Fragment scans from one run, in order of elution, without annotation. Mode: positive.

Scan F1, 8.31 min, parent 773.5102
BEGIN PEAKS
773.510 ... 999
769.971 ... 84
770.504 ... 75
772.004 ... 57
769.467 ... 54
771.008 ... 52
771.504 ... 52
736.977 ... 51
117.094 ... 48
736.473 ... 47
712.532 ... 45
438.867 ... 44
769.294 ... 44
421.244 ... 42
END PEAKS

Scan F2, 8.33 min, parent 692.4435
BEGIN PEAKS
692.444 ... 999
663.439 ... 53
117.091 ... 33
157.124 ... 30
664.445 ... 23
663.953 ... 22
99.082 ... 20
549.317 ... 19
291.214 ... 18
433.244 ... 18
375.196 ... 18
447.292 ... 18
116.082 ... 15
186.120 ... 15
END PEAKS

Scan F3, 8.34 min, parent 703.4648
BEGIN PEAKS
103.041 ... 999
361.180 ... 929
419.219 ... 907
477.269 ... 849
593.351 ... 805
651.393 ... 763
701.421 ... 708
701.462 ... 639
205.104 ... 623
389.246 ... 601
393.217 ... 569
117.090 ... 553
478.273 ... 532
226.951 ... 521
END PEAKS

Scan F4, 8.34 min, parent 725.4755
BEGIN PEAKS
175.133 ... 999
405.210 ... 931
637.362 ... 808
115.079 ... 802
692.953 ... 781
723.446 ... 768
695.408 ... 714
722.429 ... 700
165.100 ... 646
723.429 ... 632
638.369 ... 618
89.062 ... 537
693.505 ... 537
233.176 ... 530
END PEAKS

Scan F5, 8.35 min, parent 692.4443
BEGIN PEAKS
692.441 ... 999
663.441 ... 57
663.932 ... 40
447.291 ... 25
175.136 ... 23
389.250 ... 22
491.278 ... 19
664.443 ... 17
375.195 ... 16
231.158 ... 16
357.184 ... 16
318.168 ... 16
690.510 ... 16
689.439 ... 15
END PEAKS

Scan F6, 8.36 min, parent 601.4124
BEGIN PEAKS
389.243 ... 999
117.092 ... 892
343.221 ... 860
301.209 ... 790
505.333 ... 732
447.286 ... 695
175.130 ... 625
331.204 ... 620
371.243 ... 609
313.200 ... 572
599.367 ... 534
390.247 ... 443
433.279 ... 443
397.175 ... 433
END PEAKS

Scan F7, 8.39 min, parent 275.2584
BEGIN PEAKS
218.110 ... 999
191.086 ... 885
203.087 ... 747
233.135 ... 647
205.102 ... 580
129.073 ... 537
155.086 ... 449
117.072 ... 395
105.072 ... 319
204.094 ... 310
179.086 ... 268
178.078 ... 257
159.120 ... 242
115.056 ... 225
END PEAKS

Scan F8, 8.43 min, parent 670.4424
BEGIN PEAKS
670.443 ... 999
641.435 ... 102
641.942 ... 78
642.439 ... 39
327.231 ... 39
108.090 ... 31
621.386 ... 31
632.930 ... 31
175.138 ... 31
99.082 ... 30
233.182 ... 29
389.223 ... 27
633.448 ... 26
610.397 ... 25
END PEAKS

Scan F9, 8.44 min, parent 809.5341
BEGIN PEAKS
809.530 ... 999
117.093 ... 95
487.335 ... 51
255.158 ... 42
631.962 ... 37
115.080 ... 34
698.195 ... 34
725.420 ... 34
772.990 ... 33
341.189 ... 32
806.676 ... 32
727.464 ... 32
206.157 ... 31
751.847 ... 31
END PEAKS

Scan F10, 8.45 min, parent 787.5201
BEGIN PEAKS
787.517 ... 999
117.092 ... 51
333.157 ... 48
681.412 ... 43
108.091 ... 40
186.129 ... 32
759.520 ... 28
758.515 ... 28
651.902 ... 27
623.368 ... 26
204.158 ... 25
144.079 ... 24
739.453 ... 24
157.115 ... 24
END PEAKS

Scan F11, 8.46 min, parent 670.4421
BEGIN PEAKS
670.441 ... 999
641.439 ... 82
667.400 ... 51
117.094 ... 50
641.944 ... 46
632.421 ... 41
642.442 ... 37
166.093 ... 35
177.118 ... 34
447.296 ... 27
175.139 ... 26
81.024 ... 25
535.357 ... 25
89.066 ... 24
END PEAKS

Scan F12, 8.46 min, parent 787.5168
BEGIN PEAKS
787.516 ... 999
758.526 ... 48
117.092 ... 44
108.088 ... 38
255.160 ... 33
343.230 ... 32
175.136 ... 30
759.006 ... 27
115.080 ... 25
623.368 ... 24
658.409 ... 24
207.134 ... 23
157.123 ... 23
240.926 ... 22
END PEAKS

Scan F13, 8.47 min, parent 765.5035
BEGIN PEAKS
765.503 ... 999
117.093 ... 37
313.210 ... 25
186.126 ... 22
579.371 ... 22
405.214 ... 22
157.124 ... 20
291.212 ... 19
115.078 ... 19
116.863 ... 18
737.511 ... 18
347.169 ... 17
371.246 ... 17
103.049 ... 16
END PEAKS

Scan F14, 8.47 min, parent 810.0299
BEGIN PEAKS
810.031 ... 999
447.293 ... 67
389.244 ... 58
343.228 ... 54
208.142 ... 53
97.065 ... 52
144.083 ... 51
807.844 ... 51
448.797 ... 50
641.110 ... 50
609.344 ... 48
108.086 ... 48
697.431 ... 48
778.005 ... 48
END PEAKS

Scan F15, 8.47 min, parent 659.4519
BEGIN PEAKS
389.215 ... 999
505.305 ... 948
390.230 ... 889
635.416 ... 889
175.130 ... 847
563.347 ... 737
443.770 ... 694
564.348 ... 694
540.336 ... 686
291.182 ... 677
389.258 ... 643
657.353 ... 643
158.095 ... 635
315.206 ... 626
END PEAKS

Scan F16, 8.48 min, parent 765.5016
BEGIN PEAKS
765.499 ... 999
347.170 ... 32
389.252 ... 27
763.431 ... 25
117.094 ... 21
289.133 ... 20
157.131 ... 19
736.995 ... 19
447.294 ... 18
175.137 ... 17
136.061 ... 17
186.129 ... 17
463.261 ... 17
638.386 ... 16
END PEAKS

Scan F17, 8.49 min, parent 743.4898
BEGIN PEAKS
743.487 ... 999
117.094 ... 69
714.977 ... 40
714.493 ... 37
108.087 ... 31
137.111 ... 25
175.136 ... 24
361.188 ... 22
389.254 ... 21
177.116 ... 20
103.040 ... 20
683.783 ... 18
186.125 ... 17
233.177 ... 17
END PEAKS

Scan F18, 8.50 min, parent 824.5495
BEGIN PEAKS
824.548 ... 999
822.039 ... 87
474.780 ... 78
255.167 ... 75
755.468 ... 74
437.206 ... 73
822.236 ... 67
175.130 ... 65
754.993 ... 65
744.097 ... 64
133.088 ... 63
520.312 ... 60
525.740 ... 60
380.147 ... 59
END PEAKS

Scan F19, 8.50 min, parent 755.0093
BEGIN PEAKS
175.136 ... 999
637.372 ... 636
721.981 ... 583
191.094 ... 578
117.090 ... 574
580.333 ... 554
133.090 ... 535
521.289 ... 511
751.983 ... 497
463.251 ... 473
751.477 ... 469
695.420 ... 430
721.482 ... 430
752.509 ... 425
END PEAKS

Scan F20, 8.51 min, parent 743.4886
BEGIN PEAKS
743.487 ... 999
593.356 ... 28
327.241 ... 27
714.482 ... 24
157.125 ... 24
117.089 ... 18
714.991 ... 18
419.228 ... 18
233.176 ... 17
477.265 ... 15
350.229 ... 15
389.250 ... 15
741.507 ... 15
103.041 ... 14
END PEAKS

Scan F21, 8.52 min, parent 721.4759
BEGIN PEAKS
721.475 ... 999
692.468 ... 27
389.245 ... 21
718.790 ... 20
693.470 ... 20
115.079 ... 19
108.090 ... 18
175.134 ... 18
692.978 ... 16
375.205 ... 16
117.093 ... 16
233.171 ... 15
101.103 ... 14
719.140 ... 14
END PEAKS

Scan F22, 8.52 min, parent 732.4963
BEGIN PEAKS
103.041 ... 999
419.226 ... 983
361.180 ... 806
709.434 ... 677
175.135 ... 624
651.397 ... 620
729.475 ... 608
99.084 ... 572
405.249 ... 439
118.093 ... 435
730.959 ... 415
157.124 ... 411
420.236 ... 411
133.090 ... 407
END PEAKS

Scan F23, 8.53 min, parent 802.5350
BEGIN PEAKS
802.537 ... 999
117.092 ... 124
447.299 ... 66
765.499 ... 62
477.221 ... 57
319.078 ... 55
175.132 ... 53
713.481 ... 53
87.045 ... 51
137.087 ... 50
361.093 ... 50
137.108 ... 49
644.909 ... 48
128.956 ... 48
END PEAKS

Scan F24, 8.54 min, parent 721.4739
BEGIN PEAKS
721.475 ... 999
692.468 ... 45
117.096 ... 34
233.176 ... 28
99.084 ... 27
313.202 ... 23
375.200 ... 22
719.142 ... 20
707.176 ... 19
108.089 ... 18
692.983 ... 18
664.430 ... 16
389.255 ... 15
157.125 ... 14
END PEAKS

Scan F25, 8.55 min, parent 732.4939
BEGIN PEAKS
103.043 ... 999
115.076 ... 877
709.449 ... 872
477.276 ... 866
205.107 ... 827
535.310 ... 821
303.143 ... 583
729.466 ... 577
593.352 ... 572
699.972 ... 572
652.399 ... 566
419.219 ... 561
729.957 ... 561
175.135 ... 533
END PEAKS

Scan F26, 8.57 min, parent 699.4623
BEGIN PEAKS
699.460 ... 999
301.142 ... 86
226.955 ... 54
108.090 ... 53
590.079 ... 52
234.179 ... 51
611.375 ... 51
553.322 ... 50
680.463 ... 50
90.980 ... 50
343.227 ... 49
670.457 ... 47
101.063 ... 46
307.701 ... 46
END PEAKS

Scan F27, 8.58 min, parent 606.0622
BEGIN PEAKS
606.060 ... 999
389.248 ... 217
505.339 ... 217
184.895 ... 190
603.369 ... 188
440.255 ... 184
233.175 ... 170
117.092 ... 169
498.293 ... 164
447.296 ... 163
101.098 ... 147
503.320 ... 143
604.063 ... 134
166.100 ... 132
END PEAKS

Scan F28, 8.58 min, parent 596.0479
BEGIN PEAKS
596.040 ... 999
117.094 ... 200
433.278 ... 184
313.200 ... 165
87.052 ... 164
389.250 ... 146
495.268 ... 134
411.242 ... 129
447.284 ... 129
343.247 ... 126
448.296 ... 126
176.131 ... 117
418.241 ... 117
207.030 ... 116
END PEAKS

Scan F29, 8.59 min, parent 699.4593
BEGIN PEAKS
699.458 ... 999
670.454 ... 60
175.135 ... 46
670.957 ... 46
331.208 ... 29
640.085 ... 27
697.301 ... 25
505.338 ... 24
115.082 ... 22
301.149 ... 21
99.085 ... 20
621.453 ... 20
696.241 ... 18
516.852 ... 18
END PEAKS

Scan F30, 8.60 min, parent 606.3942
BEGIN PEAKS
606.397 ... 999
389.253 ... 272
133.085 ... 164
581.375 ... 152
346.194 ... 146
462.298 ... 131
447.296 ... 128
117.093 ... 125
329.244 ... 119
313.200 ... 109
521.326 ... 105
97.066 ... 102
301.142 ... 102
603.393 ... 101
END PEAKS

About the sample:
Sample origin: Mus musculus
Mass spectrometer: maXis
Sample: material: feces; treatment stage: Post-treatment; time: day after treatment: d8; method: C18 reverse phase, positive ESI LC-MS/MS; treatment: drinking water only (control)
